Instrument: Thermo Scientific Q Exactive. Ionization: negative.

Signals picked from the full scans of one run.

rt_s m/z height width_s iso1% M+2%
64 118.918 5.8e5 4 - -
67 134.895 5.4e5 10 - -
67 91.022 6.9e5 3 - -
68 165.041 9.5e6 5 5 7
68 149.009 1.2e6 5 - -
68 166.040 9.8e5 6 - -
68 417.322 3.0e6 5 24 3
68 116.929 6.4e5 30 - -
68 388.155 6.3e5 5 23 -
69 389.291 2.3e7 5 24 2
69 313.078 1.2e7 5 5 13
69 146.966 4.4e6 9 - -
69 314.078 2.1e6 5 9 8
69 91.022 1.3e6 2 - -
69 361.260 7.6e5 5 16 -
69 93.001 6.5e5 5 - -
70 265.148 6.6e5 5 15 -
70 403.270 4.8e5 5 21 -
71 239.060 3.5e7 5 6 10
71 223.028 1.1e7 6 5 9
71 473.218 6.8e6 5 26 4
71 240.059 5.2e6 5 6 6
71 224.028 1.6e6 6 4 7
71 297.047 1.6e6 6 5 12
71 299.081 9.5e5 5 - -
71 373.045 7.5e5 5 21 16
71 291.200 1.5e6 4 15 5
72 327.233 1.5e7 3 24 2
72 277.184 3.5e6 4 13 5
72 331.264 1.3e6 3 20 -
72 183.926 5.1e5 3 - -
73 98.949 1.4e8 5 0 33
73 303.233 2.1e7 3 22 2
73 281.248 9.0e6 3 18 -
73 283.264 8.6e6 3 18 1
73 329.248 3.9e6 3 20 -
73 305.248 1.5e6 3 20 -
73 100.913 4.7e5 5 - -
74 255.233 3.4e7 3 18 1
74 279.233 1.2e7 3 17 -
74 301.217 8.1e6 3 21 -
74 225.062 3.9e6 3 6 6
74 299.026 1.5e6 3 - -
74 253.217 1.4e6 3 14 -
74 241.039 1.1e6 2 - -
74 454.188 1.1e6 4 23 -
74 451.214 6.7e5 3 23 -
74 315.254 5.0e5 3 - -
74 293.176 1.7e6 3 18 -
74 144.045 1.2e6 6 - -
74 602.346 1.1e6 3 36 -
74 235.170 1.0e6 3 - -
74 554.346 1.0e6 3 30 -
74 195.139 9.8e5 3 - -
74 242.122 9.1e5 2 - -
74 244.137 8.9e5 2 8 -
74 227.202 7.5e5 3 17 -
74 297.243 7.4e5 3 20 -
74 282.153 6.1e5 2 - -
74 578.346 5.9e5 3 28 -
74 253.144 5.3e5 3 - -
74 269.212 5.2e5 3 - -
74 271.228 5.2e5 3 - -
74 225.008 5.1e5 3 - -
74 299.259 4.6e5 3 - -
75 242.176 7.0e6 3 13 -
75 514.284 9.9e5 4 23 -
75 172.991 7.2e5 3 - -
75 158.939 6.2e5 19 - -
75 512.268 4.7e5 2 35 -
75 98.981 8.1e5 5 - -
75 179.038 7.7e5 29 - -
75 228.160 6.4e5 5 - -
76 202.026 5.3e5 15 16 -
77 217.003 6.0e6 16 - -
77 201.025 4.2e6 15 6 14
77 123.902 2.2e6 9 - -
77 125.900 8.9e5 9 - -
77 174.992 7.6e5 13 - -
77 125.899 6.3e5 9 - -
78 155.874 1.6e6 8 - -
78 96.970 8.1e5 11 - -
78 148.906 9.4e5 7 - -
78 157.872 5.5e5 7 - -
79 146.908 2.2e6 8 - -
79 178.880 4.8e5 6 - -
79 234.976 1.0e6 19 7 38
79 314.946 7.2e5 12 9 -
80 105.989 8.4e6 78 - -
89 119.035 2.6e7 84 - -
92 120.038 1.2e6 83 - -
94 248.023 3.0e6 15 7 3
94 126.905 1.4e6 35 - -
97 85.999 1.2e7 31 1 -
97 143.991 5.5e5 37 - -
109 209.949 2.8e6 7 12 15
109 243.899 1.7e6 5 - -
109 245.895 6.3e5 5 - -
111 283.264 6.7e6 7 19 2
111 181.134 7.8e5 26 11 -
111 241.156 6.0e5 23 13 -
112 255.233 1.1e7 6 17 1
112 146.966 7.8e6 17 - -
112 227.202 5.9e5 5 13 -
113 406.167 2.8e7 3 27 3
113 248.023 4.5e6 4 8 4
113 430.390 8.4e5 3 25 -
113 265.075 6.7e5 3 9 -
113 153.982 6.0e5 4 - -
113 402.359 5.0e5 3 30 -
113 297.243 4.7e5 3 18 -
114 293.176 4.6e6 2 16 -
114 95.025 3.5e6 3 4 -
114 554.346 2.1e6 3 25 3
114 602.346 2.0e6 2 30 4
114 202.091 1.4e6 2 9 -
114 199.170 1.1e6 4 14 -
114 578.346 1.0e6 2 31 -
114 253.144 9.2e5 3 13 -
114 269.212 8.0e5 2 13 -
114 224.165 7.7e5 3 14 -
114 356.171 6.8e5 2 - -
114 110.976 5.7e5 4 - -
114 171.139 5.4e5 6 12 -
114 271.228 4.8e5 3 - -
114 157.123 1.6e6 4 8 -
115 512.268 7.0e5 5 26 -
117 514.284 2.2e6 8 25 4
118 83.025 1.7e6 37 - -
118 248.997 1.3e6 4 9 4
118 242.176 9.3e5 10 13 -
122 142.917 1.6e6 9 - -
122 140.919 1.6e6 9 - -
122 201.025 7.4e5 41 - -
122 80.917 4.2e6 10 - -
122 78.919 3.6e6 10 - -
122 217.003 1.1e6 41 - -
124 243.899 5.4e5 29 - -
126 192.067 6.0e5 10 - -
142 254.015 1.5e6 15 6 2
142 168.066 5.6e6 18 9 1
142 253.031 6.0e5 14 6 -
143 87.009 4.0e6 16 4 -
143 150.056 8.4e5 19 9 -
145 166.051 4.6e5 17 10 -
146 71.013 4.2e6 15 - -
147 123.902 7.0e5 19 - -
147 236.005 5.7e5 16 8 -
148 197.808 6.5e6 5 2 46
148 195.811 5.2e6 5 - -
148 326.111 1.0e6 12 13 -
148 132.868 6.7e5 12 - -
148 201.802 6.2e5 5 - -
149 209.949 2.4e7 3 12 14
149 96.970 6.3e6 8 1 37
149 134.895 4.5e6 6 - -
149 142.998 3.5e6 9 5 1
149 208.986 2.7e6 9 8 34
149 160.842 2.5e6 8 3 98
149 226.012 1.9e6 5 6 32
149 329.085 1.7e6 6 10 -
149 136.892 1.4e6 5 - -
149 119.947 8.6e5 8 - -
149 153.869 7.9e5 5 - -
149 173.009 5.2e5 9 7 -
149 155.866 5.2e5 5 - -
149 135.895 5.0e5 5 - -
149 182.930 8.3e6 5 13 44
149 226.996 4.1e6 6 6 33
149 164.836 7.7e5 8 - -
150 204.043 6.1e5 7 8 29
151 302.066 8.6e6 6 11 33
151 170.997 1.7e6 7 3 5
151 162.842 1.5e6 6 - -
151 164.839 1.3e6 6 - -
151 306.058 5.6e5 5 9 -
152 155.911 2.3e6 7 14 78
152 166.835 5.7e5 5 - -
152 279.039 6.2e6 6 9 30
153 243.062 9.6e5 8 9 -
153 130.889 5.9e5 8 12 30
153 128.892 5.1e5 8 17 -
172 72.943 4.8e6 13 - -
172 108.920 5.4e5 12 - -
173 142.973 5.0e6 13 - -
173 140.976 4.9e6 13 - -
173 87.973 2.6e6 12 - -
173 197.973 2.1e6 13 - -
173 125.946 7.9e5 13 - -
173 70.946 5.9e6 13 - -
173 195.976 4.5e6 13 - -
173 193.979 3.5e6 13 - -
173 89.970 1.9e6 12 - -
173 144.970 1.7e6 13 - -
173 74.940 9.0e5 14 - -
173 301.983 8.0e5 10 - -
173 123.949 8.0e5 13 - -
173 248.979 7.7e5 10 - -
173 329.483 7.7e5 13 - -
173 303.980 7.1e5 10 - -
173 330.481 6.9e5 13 - -
173 328.484 6.8e5 11 - -
173 462.990 6.4e5 14 35 68
173 356.983 6.2e5 10 - -
173 354.986 5.7e5 10 - -
173 355.985 5.4e5 10 - -
173 106.923 5.2e5 12 - -
173 199.970 4.9e5 13 - -
179 100.023 7.8e5 12 - -
179 144.012 5.9e5 12 6 5
180 101.024 1.5e6 15 5 -
181 128.035 1.3e6 39 - -
182 155.911 1.3e6 7 15 79
182 166.835 6.4e5 3 - -
182 116.973 5.0e5 41 - -
183 182.930 1.6e6 9 12 43
183 164.839 1.5e6 3 - -
183 132.012 7.0e5 15 5 -
183 162.842 1.8e6 6 - -
183 157.037 1.3e6 6 5 -
183 124.991 9.6e5 7 - -
184 166.835 6.6e5 5 - -
184 279.039 6.5e5 6 8 28
184 200.048 5.5e5 6 10 34
186 216.981 3.3e6 7 7 4
186 92.928 1.8e6 15 - -
187 94.925 1.3e6 15 - -
188 209.949 2.1e6 6 12 14
188 119.947 1.2e6 24 - -
188 130.957 4.8e5 7 - -
188 160.842 2.8e6 14 - -
189 96.970 6.3e6 12 1 37
189 134.895 3.8e6 12 - -
189 162.839 2.7e6 13 - -
189 226.996 2.2e6 11 6 33
189 142.998 1.4e6 14 - -
189 136.892 1.2e6 12 - -
189 208.986 1.1e6 13 - -
189 226.012 1.1e6 11 7 29
189 164.836 9.0e5 12 - -
189 132.868 8.8e5 54 - -
189 153.869 7.4e5 12 - -
189 155.866 4.7e5 12 - -
190 197.808 5.5e6 11 2 47
190 195.811 4.4e6 11 - -
190 201.802 5.8e5 10 - -
190 134.865 4.8e5 54 - -
193 203.082 3.7e6 12 12 -
193 254.015 5.5e5 49 - -
193 164.072 2.5e7 9 10 -
193 147.045 6.6e5 9 9 -
194 123.902 1.3e6 58 - -
194 112.986 1.7e6 171 3 -
194 92.975 6.3e5 64 - -
194 125.900 5.4e5 59 - -
195 217.003 7.5e5 55 - -
196 582.199 6.5e5 8 35 7
198 141.017 1.1e7 54 4 -
203 111.020 5.5e5 14 - -
205 103.040 1.2e7 12 5 1
206 89.024 1.9e7 14 4 1
206 201.025 4.6e5 57 - -
211 209.949 2.3e6 35 - -
213 189.040 3.7e6 11 8 1
213 121.030 2.5e6 196 - -
214 130.039 4.9e5 4 - -
220 254.080 1.3e6 11 10 32
220 130.135 5.9e5 11 - -
221 218.103 1.5e7 12 10 1
221 281.099 8.0e6 12 10 2
223 130.135 5.1e5 4 - -
223 130.040 6.3e5 10 8 -
225 126.905 5.9e5 72 - -
229 151.026 6.8e5 11 - -
229 130.135 6.7e5 8 - -
229 118.005 1.0e6 177 - -
232 130.087 7.3e7 48 7 -
232 146.966 7.1e6 46 - -
233 148.044 5.6e6 15 5 4
234 130.051 1.2e6 8 6 -
234 160.061 1.2e6 9 - -
234 130.039 7.0e5 10 - -
234 208.985 7.2e5 2 - -
234 130.136 4.8e5 2 - -
235 116.035 1.5e6 8 5 -
235 130.135 5.3e5 4 - -
236 254.981 4.4e6 8 6 4
236 146.046 7.9e5 8 - -
237 128.035 2.2e7 8 6 -
237 237.091 3.5e6 8 8 -
237 349.080 1.5e6 8 11 -
237 144.030 7.6e5 7 6 -
237 187.072 2.5e6 8 7 2
237 231.098 7.5e5 8 10 -
237 199.038 5.7e5 8 - -
238 105.019 7.5e5 8 8 -
238 462.059 6.0e5 8 - -
238 130.135 5.8e5 5 - -
240 675.096 9.6e5 6 - -
240 124.007 4.2e7 28 0 4
240 337.044 1.1e7 8 11 2
240 360.071 3.0e6 8 - -
240 249.022 1.1e6 20 - -
240 125.011 9.3e5 28 - -
241 130.135 5.6e5 3 - -
241 79.957 4.8e5 11 - -
242 94.981 1.6e6 38 - -
243 216.099 6.6e5 10 9 -
243 119.976 2.2e6 12 2 4
243 130.040 6.8e5 6 - -
246 271.004 1.0e6 11 4 8
246 130.040 5.8e5 3 - -
247 85.999 6.9e6 126 - -
247 283.264 1.8e6 72 18 -
247 157.123 7.6e5 109 11 -
247 82.030 5.2e5 80 6 -
247 115.004 1.2e6 58 5 -
247 119.017 8.0e5 84 - -
248 130.135 5.1e5 3 - -
250 256.236 4.9e5 71 - -
250 155.002 3.2e6 141 - -
250 180.088 8.2e5 74 - -
253 255.233 3.0e6 74 - -
255 73.029 1.0e6 154 - -
266 180.066 5.9e6 61 10 1
266 176.093 4.4e6 32 - -
274 181.134 5.1e5 142 - -
293 208.985 1.1e6 28 - -
296 146.966 4.4e6 24 - -
302 123.989 5.8e5 20 5 -
303 209.949 5.8e5 7 13 12
306 306.076 7.3e5 5 - -
308 368.095 8.2e5 6 4 6
308 124.984 7.6e5 7 - -
308 184.032 6.3e5 6 - -
312 242.176 1.8e6 8 13 -
312 96.970 7.4e5 18 - -
313 222.135 2.2e6 5 9 -
314 117.075 1.3e6 43 3 15
315 116.072 2.4e7 43 0 -
316 125.900 8.9e5 45 - -
316 142.020 7.6e5 66 - -
318 123.902 2.3e6 45 - -
318 83.025 2.0e6 46 4 -
318 121.031 1.0e6 172 - -
318 271.004 7.0e5 11 - -
319 132.868 1.1e6 27 - -
319 157.087 6.7e5 100 9 -
321 119.017 5.7e5 5 - -
323 128.035 1.4e6 23 7 -
325 105.989 1.1e7 74 - -
325 304.071 5.0e5 9 9 -
328 201.025 9.8e5 47 - -
330 134.865 5.8e5 26 - -
331 217.003 1.7e6 45 - -
333 125.899 5.6e5 46 - -
333 215.033 6.1e6 26 7 33
334 243.055 1.6e6 28 25 -
339 242.052 2.1e7 29 - -
339 179.056 1.6e7 23 7 1
339 239.077 1.1e7 23 9 -
339 337.044 1.7e6 13 9 2
339 119.017 4.7e5 12 - -
339 113.025 2.1e6 24 - -
339 143.035 8.9e5 24 7 -
340 101.024 1.5e6 30 - -
341 359.119 2.0e6 22 - -
341 367.105 2.0e6 25 - -
341 161.045 1.5e6 23 - -
341 71.013 1.4e6 24 4 -
353 157.054 4.7e5 2 - -
353 126.905 5.8e5 3 - -
354 119.017 9.0e5 5 - -
354 147.947 5.3e5 4 - -
355 263.097 4.7e6 2 13 -
355 157.053 1.9e6 3 - -
355 337.054 5.8e5 6 11 6
356 156.927 4.4e6 5 - -
356 132.946 1.4e6 4 - -
356 143.970 8.1e5 3 - -
357 92.975 4.9e5 5 - -
358 156.991 5.5e8 10 5 8
358 254.968 3.6e7 7 6 15
358 352.945 3.0e7 6 8 22
358 450.922 9.0e6 5 11 25
358 142.975 2.1e6 12 3 -
358 132.946 1.3e6 5 - -
358 646.876 8.1e5 6 18 49
358 408.911 6.0e5 8 - -
358 73.029 5.3e5 5 6 -
358 548.898 2.5e6 5 14 39
358 143.970 8.8e5 7 - -
358 452.901 5.5e5 7 15 36
359 310.934 1.1e6 8 9 24
359 336.971 6.5e5 11 - -
359 159.965 5.4e5 11 - -
360 156.928 4.2e6 4 - -
360 158.970 4.9e5 15 - -
364 73.029 5.6e5 14 - -
365 157.054 1.8e6 3 - -
